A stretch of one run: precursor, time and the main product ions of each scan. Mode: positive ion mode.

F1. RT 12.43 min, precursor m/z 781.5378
strong (>30%): 409.1992 410.2026 764.5308
medium (5-30%): 89.0591 383.1837 384.1869 491.2771 492.2795 509.4557 523.4730 537.4872
weak (<5%): 133.0852 395.1835 396.1864

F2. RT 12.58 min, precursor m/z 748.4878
strong (>30%): 89.0610 167.9827 185.9936 301.2176 415.2311 427.2314 449.2133 492.2560
medium (5-30%): 124.9396 133.0881 313.2178 437.2132 480.2556 705.4576

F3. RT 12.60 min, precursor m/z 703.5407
strong (>30%): 89.0610 133.0881
medium (5-30%): 81.0711 87.0453 90.0644 95.0869 134.0915 177.1154 503.3169 504.3198 562.5026 563.5154
weak (<5%): 102.0692 178.1188

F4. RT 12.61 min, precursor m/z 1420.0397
strong (>30%): 563.5035 575.5037
medium (5-30%): 164.0082 564.5067 603.5332 726.5060
weak (<5%): 135.1166 149.1320 251.2380 294.2791 325.2738 535.4725 716.5182 727.5045

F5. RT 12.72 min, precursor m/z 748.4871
strong (>30%): 89.0609 167.9825 185.9935 415.2307 427.2310 449.2130 492.2555
medium (5-30%): 124.9394 133.0880 301.2173 313.2172 437.2135 480.2549 705.4576

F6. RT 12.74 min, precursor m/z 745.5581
strong (>30%): 604.5500
medium (5-30%): 83.0867 87.0453 89.0610 95.0869 109.1027 121.1030 133.0881 603.5471
weak (<5%): 97.1025 105.0020 107.0870 135.1190 604.4365

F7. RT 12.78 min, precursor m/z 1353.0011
strong (>30%): 157.1235 1353.0072
medium (5-30%): 175.1339 215.1649 233.1761 535.4791 536.4812 560.5245 587.5542 588.5563
weak (<5%): 291.2186 576.0129 1109.7220 1208.3737

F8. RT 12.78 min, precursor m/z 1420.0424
strong (>30%): 563.5032 564.5067 575.5035 576.5064
medium (5-30%): 135.1165 294.2806 325.2737 535.4726 604.5367
weak (<5%): 149.1321 536.4771 576.4011 603.5355 727.5013

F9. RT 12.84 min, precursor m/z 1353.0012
strong (>30%): 157.1225
medium (5-30%): 175.1333 215.1648 233.1751 535.4744 536.4782 563.5062 564.5096 587.5511 588.5541 1353.0055
weak (<5%): 159.1384 560.5253 561.5246

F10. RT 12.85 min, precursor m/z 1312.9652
strong (>30%): 133.0857 177.1120 1312.9636
medium (5-30%): 117.0907 131.0701 161.1169 175.0962 215.1278 221.1385 245.2112 265.1646 283.1760 309.1916 1295.9344

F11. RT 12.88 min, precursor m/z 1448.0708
strong (>30%): 563.5029 564.5067 603.5347 604.5381
medium (5-30%): 135.1168 748.4838
weak (<5%): 149.1321 164.0084 251.2378 294.2800 325.2753 720.4576 726.5032 749.4859

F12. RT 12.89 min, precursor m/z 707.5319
strong (>30%): 566.5275
medium (5-30%): 81.0715 83.0873 95.0875 96.0910 109.1036 564.5225 565.5251
weak (<5%): 82.0750 89.0616 97.1031 117.0933 135.1199 566.4167

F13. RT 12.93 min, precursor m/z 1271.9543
strong (>30%): 133.0236 187.0706 275.1238 417.2235
medium (5-30%): 133.0860 559.3217 701.4228
weak (<5%): 117.0910 134.0894 177.1123 253.1420 275.1578 395.2427 537.3392

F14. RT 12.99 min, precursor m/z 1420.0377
strong (>30%): 563.5032 564.5064 575.5034 576.5063
medium (5-30%): 135.1164 535.4719 603.5377 604.5380
weak (<5%): 164.0079 294.2806 325.2737 536.4730 721.5823 722.5805

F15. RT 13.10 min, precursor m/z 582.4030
strong (>30%): 582.4023
medium (5-30%): 89.0594 281.2955 282.2793 299.3062
weak (<5%): 87.0437 133.0856 177.1127 282.2433 283.1724 339.8977 371.2271 537.5349

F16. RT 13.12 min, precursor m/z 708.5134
strong (>30%): 439.2129 495.2759 551.3400 607.4041 663.4675
medium (5-30%): 383.1491 708.5117
weak (<5%): 89.0610 495.1501 495.1893

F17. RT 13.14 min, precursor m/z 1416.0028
strong (>30%): 164.0082 563.5037 585.4865 712.4896 713.4937 726.5051 727.5081
medium (5-30%): 549.4869 564.5055 571.4707 572.4755 586.4901 683.4617 1374.9489

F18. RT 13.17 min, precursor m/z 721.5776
strong (>30%): 397.2830 721.5876
medium (5-30%): 89.0610 133.0880 347.2989
weak (<5%): 87.0453 117.0928 177.1155 397.1939 397.2200

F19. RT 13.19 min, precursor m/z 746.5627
strong (>30%): 89.0610 133.0881
medium (5-30%): 83.0616 87.0453 177.1152 547.3433 605.5529
weak (<5%): 95.0869 109.1028 131.0723 167.0732 175.0996 221.1422 604.5497

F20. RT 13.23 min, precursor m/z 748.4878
strong (>30%): 89.0610 167.9827 185.9937 301.2177 415.2313 427.2314 449.2132 492.2561
medium (5-30%): 124.9396 133.0882 313.2176 437.2136 480.2557 705.4601

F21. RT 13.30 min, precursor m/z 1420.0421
strong (>30%): 563.5032 564.5068 575.5035 576.5067
medium (5-30%): 135.1164 603.5335 604.5397
weak (<5%): 149.1321 294.2799 325.2740 535.4702 536.4745 716.5247 726.5043

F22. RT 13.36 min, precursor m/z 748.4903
strong (>30%): 89.0615 167.9836 185.9947 301.2194 415.2335 427.2336 449.2155 492.2588
medium (5-30%): 124.9403 133.0888 313.2198 437.2156 480.2588 705.4620

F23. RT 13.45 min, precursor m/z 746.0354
strong (>30%): 89.0609 115.0770 133.0880 157.1248 604.5496
medium (5-30%): 87.0452 95.0868 97.0661 99.0818 177.1154 371.2469 429.2912 547.3431 605.5524

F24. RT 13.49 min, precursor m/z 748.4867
strong (>30%): 89.0610 167.9827 185.9937 415.2311 427.2315 449.2137 492.2562
medium (5-30%): 124.9396 133.0882 301.2178 313.2178 437.2136 480.2556 705.4589

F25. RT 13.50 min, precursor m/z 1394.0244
strong (>30%): 549.4875 550.4907 563.5031 564.5063
weak (<5%): 121.1009 123.1164 135.1165 237.2215 280.2634 294.2789 313.2731 690.5016 691.5058 704.5232

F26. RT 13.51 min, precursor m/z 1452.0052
strong (>30%): 748.4856 749.4885
medium (5-30%): 167.9794 427.2225 492.2460
weak (<5%): 164.0075 185.9901 301.2118 415.2245 449.2057 480.2454 493.2496 706.4521 727.5081

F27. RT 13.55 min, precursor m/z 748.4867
strong (>30%): 89.0610 167.9826 185.9936 415.2308 427.2311 492.2557
medium (5-30%): 124.9395 133.0881 301.2175 313.2175 437.2130 449.2133 480.2558 705.4587

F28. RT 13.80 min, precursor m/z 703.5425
strong (>30%): 89.0610 133.0881
medium (5-30%): 81.0710 87.0453 90.0644 95.0869 134.0914 177.1153 503.3161 504.3193 562.5025 563.5147
weak (<5%): 178.1184 221.1422

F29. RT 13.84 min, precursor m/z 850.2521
strong (>30%): 285.0107 299.0627 355.0705 359.0289
medium (5-30%): 91.0575 149.0451 223.0643 225.0435 268.9791 281.0522 341.0191 371.1022 429.0898 445.1211

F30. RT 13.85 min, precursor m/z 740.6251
strong (>30%): 89.0610 133.0881 164.0112 239.1535
medium (5-30%): 95.0869 101.0612 120.9680 131.0725 149.0833 177.1153 351.2812 577.5253 599.5069 611.4850

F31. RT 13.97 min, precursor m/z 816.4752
strong (>30%): 748.4862
medium (5-30%): 167.9799 185.9905 415.2238 427.2233 492.2466
weak (<5%): 301.2122 313.2126 437.2061 449.2044 480.2468 705.4457

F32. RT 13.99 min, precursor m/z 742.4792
strong (>30%): 89.0610 133.0881 179.9853
medium (5-30%): 87.0453 90.0645 95.0871 101.0611 109.1025 134.0915 149.0832 177.1159 239.1539 240.1567 699.4521

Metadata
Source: Escherichia coli
Mass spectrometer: Orbitrap ID-X
Method: Orbitrap ID-X LC-MS/MS
Extract: XAD resin
Project: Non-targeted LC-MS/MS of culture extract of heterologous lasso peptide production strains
